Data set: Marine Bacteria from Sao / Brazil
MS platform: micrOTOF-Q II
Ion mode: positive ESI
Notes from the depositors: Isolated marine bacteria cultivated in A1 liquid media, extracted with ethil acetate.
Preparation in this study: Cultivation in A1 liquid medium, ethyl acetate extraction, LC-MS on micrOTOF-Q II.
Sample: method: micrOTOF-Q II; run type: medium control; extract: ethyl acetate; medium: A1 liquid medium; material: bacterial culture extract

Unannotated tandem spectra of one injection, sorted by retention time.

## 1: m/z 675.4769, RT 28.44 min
{133.082, 78}
{285.279, 99}
{327.203, 49}
{329.298, 100}
{330.215, 59}
{330.310, 58}
{537.488, 74}
{666.967, 51}
{672.493, 47}
{673.402, 51}

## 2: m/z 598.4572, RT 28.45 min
{109.097, 13}
{255.231, 100}
{256.231, 31}
{321.199, 13}
{353.240, 20}
{394.157, 17}
{581.422, 44}
{582.420, 19}
{583.440, 17}
{596.387, 30}

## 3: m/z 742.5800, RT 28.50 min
{109.100, 4}
{309.197, 4}
{459.272, 5}
{603.533, 100}
{604.534, 33}
{605.549, 8}
{707.519, 14}
{708.529, 10}
{725.515, 4}
{740.513, 42}

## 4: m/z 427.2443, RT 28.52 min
{270.226, 3}
{301.138, 9}
{312.256, 2}
{315.118, 11}
{365.202, 2}
{384.343, 2}
{409.298, 3}
{425.218, 16}
{425.378, 9}
{427.245, 100}

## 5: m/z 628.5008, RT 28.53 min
{273.239, 94}
{283.258, 35}
{357.139, 33}
{361.292, 29}
{369.240, 30}
{379.301, 39}
{419.336, 32}
{536.224, 47}
{611.468, 38}
{628.494, 100}

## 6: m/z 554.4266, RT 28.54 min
{133.091, 7}
{255.230, 100}
{256.228, 8}
{257.242, 7}
{535.317, 7}
{537.400, 23}
{538.401, 11}
{551.598, 9}
{552.288, 13}
{552.586, 20}

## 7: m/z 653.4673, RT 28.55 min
{285.275, 99}
{327.195, 30}
{327.750, 40}
{328.243, 42}
{329.302, 100}
{353.224, 42}
{397.247, 33}
{619.455, 32}
{635.395, 35}
{645.448, 46}

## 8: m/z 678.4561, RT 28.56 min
{285.271, 44}
{329.295, 36}
{335.166, 94}
{367.245, 42}
{509.451, 100}
{537.486, 65}
{538.495, 38}
{659.468, 27}
{675.454, 34}
{676.508, 57}

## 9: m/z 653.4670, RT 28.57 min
{133.084, 70}
{265.164, 43}
{285.278, 72}
{309.186, 64}
{327.762, 48}
{329.300, 100}
{367.236, 76}
{644.942, 43}
{645.442, 38}
{653.458, 62}

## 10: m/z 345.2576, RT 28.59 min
{100.073, 18}
{105.076, 5}
{116.053, 9}
{118.048, 4}
{156.140, 100}
{157.142, 9}
{158.139, 4}
{261.131, 5}
{277.114, 4}
{343.273, 4}

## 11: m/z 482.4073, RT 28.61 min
{112.082, 3}
{133.087, 10}
{141.113, 4}
{283.175, 100}
{284.182, 17}
{345.251, 7}
{428.169, 2}
{465.372, 8}
{480.452, 24}

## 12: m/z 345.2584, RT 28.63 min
{100.071, 15}
{101.080, 5}
{116.076, 3}
{156.141, 100}
{157.139, 20}
{285.295, 3}
{288.133, 6}
{305.213, 3}
{328.219, 3}
{343.200, 6}
